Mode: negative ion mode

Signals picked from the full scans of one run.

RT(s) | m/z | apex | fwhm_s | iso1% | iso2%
962 | 845.612 | 1.5e2 | 22 | - | -
964 | 199.804 | 9.9e1 | 19 | - | -
965 | 162.839 | 1.4e2 | 24 | - | -
966 | 846.618 | 1.0e2 | 16 | - | -
967 | 685.509 | 2.0e2 | 26 | - | -
968 | 808.371 | 1.1e2 | 14 | 52 | -
969 | 465.334 | 1.0e2 | 19 | - | -
970 | 683.502 | 1.2e3 | 16 | 53 | -
971 | 481.331 | 1.5e2 | 6 | 37 | -
972 | 134.892 | 1.4e2 | 39 | - | -
973 | 1028.537 | 2.1e2 | 18 | - | -
974 | 572.423 | 2.3e3 | 20 | 40 | 10
977 | 923.650 | 1.2e2 | 39 | - | -
979 | 903.675 | 1.1e3 | 105 | - | -
979 | 915.648 | 1.1e2 | 8 | - | -
979 | 495.338 | 1.0e2 | 7 | - | -
980 | 845.610 | 1.1e2 | 5 | - | -
981 | 713.484 | 1.2e2 | 15 | - | -
983 | 901.664 | 5.3e3 | 90 | 60 | -
983 | 197.807 | 1.9e2 | 32 | - | -
983 | 195.810 | 1.7e2 | 45 | - | -
983 | 904.683 | 3.2e2 | 59 | - | -
985 | 423.322 | 1.3e2 | 5 | 38 | -
986 | 713.477 | 1.2e2 | 3 | - | -
986 | 495.309 | 7.2e2 | 5 | 35 | 8
987 | 711.500 | 1.2e2 | 10 | 52 | -
987 | 613.464 | 9.6e1 | 5 | - | -
989 | 162.838 | 1.4e2 | 29 | - | -
989 | 713.487 | 1.0e2 | 4 | - | -
990 | 669.518 | 1.2e2 | 8 | - | -
991 | 160.841 | 1.6e2 | 51 | - | -
992 | 523.342 | 1.7e2 | 5 | 42 | -
993 | 199.805 | 1.1e2 | 29 | - | -
994 | 451.314 | 1.5e3 | 4 | - | -
994 | 452.323 | 5.7e2 | 4 | 23 | -
994 | 933.666 | 9.5e1 | 6 | - | -
995 | 905.685 | 1.2e2 | 16 | - | -
995 | 876.680 | 1.1e2 | 14 | - | -
995 | 873.670 | 1.7e3 | 38 | 64 | 22
996 | 467.342 | 2.3e2 | 4 | - | -
996 | 930.663 | 1.4e2 | 4 | - | -
1000 | 685.511 | 9.5e1 | 5 | - | -
1000 | 134.893 | 1.4e2 | 26 | - | -
1003 | 871.655 | 1.1e2 | 19 | - | -
1004 | 815.595 | 1.8e2 | 20 | 65 | -
1004 | 923.635 | 9.8e1 | 5 | - | -
1006 | 918.679 | 1.7e2 | 11 | - | -
1008 | 923.647 | 1.2e2 | 12 | - | -
1008 | 905.683 | 1.1e2 | 11 | - | -
1008 | 405.268 | 1.2e2 | 33 | - | -
1010 | 698.510 | 1.4e2 | 18 | - | -
1010 | 899.658 | 1.3e2 | 14 | - | -
1010 | 905.671 | 1.2e2 | 4 | - | -
1010 | 1021.715 | 1.1e2 | 29 | - | -
1010 | 817.598 | 1.0e2 | 6 | 43 | -
1011 | 889.670 | 1.8e2 | 12 | 40 | -
1011 | 713.498 | 1.4e2 | 15 | - | -
1011 | 921.629 | 1.1e2 | 15 | 60 | -
1011 | 781.611 | 1.0e2 | 18 | 64 | -
1011 | 831.609 | 1.6e2 | 32 | 57 | -
1011 | 933.667 | 1.4e2 | 35 | - | -
1011 | 467.328 | 1.4e2 | 10 | - | -
1011 | 829.608 | 1.2e2 | 9 | 68 | -
1011 | 932.678 | 1.2e2 | 25 | - | -
1012 | 495.318 | 1.4e2 | 15 | 37 | -
1012 | 859.635 | 2.2e2 | 4 | - | -
1012 | 899.668 | 1.2e2 | 5 | 74 | -
1014 | 437.337 | 8.8e2 | 4 | 36 | 7
1014 | 481.340 | 1.5e2 | 6 | - | -
1015 | 577.447 | 1.1e2 | 8 | - | -
1016 | 860.626 | 1.5e2 | 10 | - | -
1016 | 136.889 | 1.1e2 | 18 | - | -
1016 | 943.676 | 1.1e2 | 10 | - | -
1021 | 495.341 | 4.6e2 | 5 | 34 | -
1021 | 919.683 | 1.9e2 | 24 | - | -
1021 | 134.864 | 1.4e2 | 6 | - | -
1022 | 697.511 | 6.3e2 | 8 | 59 | -
1022 | 917.683 | 4.9e2 | 27 | - | -
1022 | 945.679 | 1.1e2 | 19 | - | -
1022 | 655.508 | 1.0e2 | 4 | - | -
1022 | 711.530 | 9.9e1 | 8 | - | -
1022 | 795.598 | 9.8e1 | 14 | - | -
1022 | 683.507 | 4.6e2 | 50 | 53 | 33
1022 | 115.916 | 4.1e2 | 145 | - | -
1022 | 930.671 | 1.8e2 | 52 | - | -
1022 | 899.658 | 1.8e2 | 33 | 64 | -
1022 | 585.366 | 1.2e2 | 3 | - | -
1022 | 112.985 | 1.1e2 | 57 | - | -
1022 | 713.509 | 1.1e2 | 5 | - | -
1023 | 466.333 | 1.2e3 | 4 | 27 | 5
1023 | 699.497 | 5.4e2 | 7 | 52 | 22
1023 | 931.673 | 1.9e2 | 35 | 69 | -
1023 | 943.677 | 1.6e2 | 36 | - | -
1023 | 452.403 | 1.3e2 | 4 | 36 | -
1023 | 945.684 | 1.2e2 | 22 | 65 | 48
1023 | 923.642 | 1.5e2 | 27 | 71 | -
1023 | 905.684 | 1.1e2 | 6 | - | -
1024 | 479.312 | 9.1e2 | 3 | 36 | -
1025 | 944.683 | 1.2e2 | 13 | - | -
1026 | 100.931 | 2.0e2 | 128 | - | -
1027 | 787.547 | 1.6e2 | 4 | 50 | -
1027 | 527.443 | 6.9e2 | 11 | 41 | 12
1027 | 753.610 | 1.5e2 | 16 | - | -
1028 | 481.327 | 1.1e3 | 6 | 36 | -
1028 | 773.577 | 1.0e2 | 12 | - | -
1029 | 571.380 | 1.1e2 | 3 | - | -
1029 | 735.556 | 1.4e2 | 21 | 52 | -
1030 | 847.620 | 1.1e2 | 22 | - | -
1031 | 451.348 | 9.8e2 | 3 | 36 | 8
1031 | 944.678 | 1.2e2 | 30 | - | -
1031 | 713.500 | 1.0e2 | 6 | 50 | -
1031 | 1179.843 | 1.2e2 | 12 | 73 | -
1032 | 669.518 | 1.8e3 | 7 | 48 | 15
1033 | 859.642 | 2.3e2 | 10 | 70 | -
1033 | 713.510 | 1.0e2 | 7 | - | -
1033 | 933.676 | 1.0e2 | 6 | - | -
1035 | 480.348 | 1.2e2 | 2 | - | -
1036 | 845.613 | 2.2e2 | 23 | 62 | -
1036 | 829.608 | 1.4e2 | 10 | 70 | -
1037 | 890.667 | 1.1e2 | 5 | - | -
1037 | 890.675 | 1.1e2 | 6 | - | -
1038 | 134.864 | 1.2e2 | 7 | - | -
1039 | 859.635 | 1.7e2 | 3 | - | -
1040 | 195.812 | 1.3e2 | 10 | - | -
1040 | 697.512 | 5.7e2 | 9 | 50 | -
1040 | 467.322 | 1.0e2 | 4 | - | -
1041 | 136.889 | 2.0e2 | 29 | 15 | -
1041 | 781.610 | 3.7e2 | 17 | 55 | 24
1041 | 795.607 | 9.9e1 | 25 | - | -
1042 | 845.618 | 1.5e2 | 27 | - | -
1043 | 641.484 | 1.2e2 | 4 | - | -
1043 | 685.513 | 1.1e2 | 7 | - | -
1043 | 915.654 | 1.7e3 | 18 | 60 | -
1043 | 467.316 | 2.6e2 | 7 | 32 | 10
1043 | 919.671 | 1.7e2 | 17 | - | -
1044 | 134.860 | 1.1e2 | 6 | - | -
1044 | 885.669 | 3.5e3 | 15 | 63 | -
1044 | 889.668 | 2.9e2 | 36 | - | -
1045 | 670.521 | 9.9e1 | 4 | - | -
1045 | 945.666 | 9.8e1 | 7 | - | -
1046 | 845.628 | 1.4e2 | 11 | - | -
1047 | 887.666 | 1.6e3 | 18 | 47 | -
1048 | 767.629 | 8.1e2 | 20 | - | -
1050 | 839.618 | 9.7e1 | 13 | - | -
1051 | 768.634 | 4.5e2 | 19 | 35 | 10
1051 | 465.352 | 3.4e2 | 3 | - | -
1052 | 929.665 | 5.4e2 | 20 | 64 | -
1052 | 831.620 | 9.6e1 | 12 | - | -
1053 | 134.889 | 3.7e2 | 41 | - | -
1053 | 669.491 | 9.1e2 | 6 | 47 | 16
1053 | 1007.714 | 2.2e2 | 28 | - | -
1053 | 899.666 | 1.5e2 | 5 | - | -
1054 | 685.514 | 3.4e2 | 7 | 53 | 24
1054 | 943.684 | 1.3e2 | 7 | - | -
1055 | 529.424 | 2.6e2 | 7 | 39 | -
1055 | 820.547 | 1.1e2 | 8 | - | -
1056 | 573.438 | 1.4e2 | 18 | - | -
1056 | 719.557 | 1.3e2 | 13 | 52 | -
1056 | 913.645 | 1.3e2 | 6 | - | -
1056 | 134.863 | 3.2e2 | 5 | - | -
1056 | 136.862 | 1.2e2 | 12 | - | -
1057 | 132.866 | 2.8e2 | 10 | - | -
1057 | 223.799 | 1.3e2 | 5 | - | -
1057 | 123.902 | 1.2e2 | 5 | - | -
1057 | 125.900 | 1.0e2 | 5 | - | -
1058 | 705.572 | 1.2e2 | 7 | - | -
1059 | 917.676 | 3.1e2 | 10 | - | -
1059 | 913.657 | 1.2e2 | 5 | - | -
1059 | 820.557 | 1.3e2 | 10 | 66 | -
1060 | 859.630 | 1.2e2 | 10 | 68 | -
1060 | 697.481 | 1.8e3 | 5 | 49 | 18
1060 | 765.614 | 2.1e2 | 16 | - | -
1060 | 761.605 | 2.0e2 | 17 | 59 | -
1060 | 1008.715 | 1.7e2 | 31 | - | -
1060 | 705.576 | 1.1e2 | 13 | 59 | -
1061 | 136.889 | 2.2e2 | 22 | - | -
1061 | 913.648 | 1.1e2 | 4 | - | -
1062 | 719.555 | 9.5e1 | 4 | - | -
1062 | 766.617 | 1.2e2 | 15 | - | -
1063 | 669.509 | 2.7e2 | 6 | - | -
1063 | 899.659 | 1.7e2 | 14 | - | -
1063 | 944.687 | 1.2e2 | 10 | - | -
1064 | 613.425 | 1.5e2 | 5 | - | -
1064 | 134.889 | 3.7e2 | 7 | - | -
1064 | 872.658 | 1.0e2 | 13 | - | -
1065 | 943.677 | 1.6e2 | 13 | - | -
1065 | 795.609 | 1.3e2 | 8 | - | -
1065 | 1021.718 | 1.2e2 | 5 | - | -
1066 | 707.507 | 9.4e1 | 3 | - | -
1067 | 900.664 | 1.2e2 | 32 | - | -
1067 | 1022.726 | 9.6e1 | 11 | - | -
1067 | 134.862 | 1.8e2 | 7 | - | -
1067 | 871.651 | 1.4e2 | 12 | - | -
1067 | 905.684 | 1.3e2 | 7 | - | -
1067 | 451.330 | 1.2e2 | 5 | - | -
1069 | 140.867 | 4.8e2 | 2 | - | -
1069 | 148.900 | 3.0e2 | 2 | - | -
1069 | 139.871 | 1.1e2 | 2 | - | -
1070 | 168.830 | 1.2e3 | 3 | - | -
1070 | 174.826 | 8.4e2 | 3 | - | -
1070 | 618.569 | 2.7e2 | 3 | - | -
1070 | 176.827 | 2.3e2 | 3 | - | -
1070 | 173.834 | 1.1e2 | 3 | - | -
1070 | 308.704 | 1.5e2 | 2 | - | -
1071 | 304.706 | 2.0e2 | 3 | - | -
1071 | 141.868 | 1.4e2 | 3 | - | -
1071 | 302.708 | 1.3e2 | 4 | - | -
1072 | 160.830 | 1.1e3 | 2 | - | -
1072 | 199.796 | 9.4e2 | 3 | - | -
1072 | 201.802 | 3.3e2 | 3 | - | -
1072 | 158.846 | 1.8e2 | 3 | - | -
1072 | 193.817 | 1.6e2 | 3 | - | -
1072 | 166.835 | 1.1e2 | 3 | - | -
1073 | 269.740 | 1.3e2 | 4 | - | -
1075 | 125.873 | 1.6e2 | 8 | - | -
1075 | 126.881 | 1.2e2 | 8 | - | -
1080 | 102.948 | 1.1e2 | 30 | - | -
1080 | 190.925 | 9.8e1 | 4 | - | -
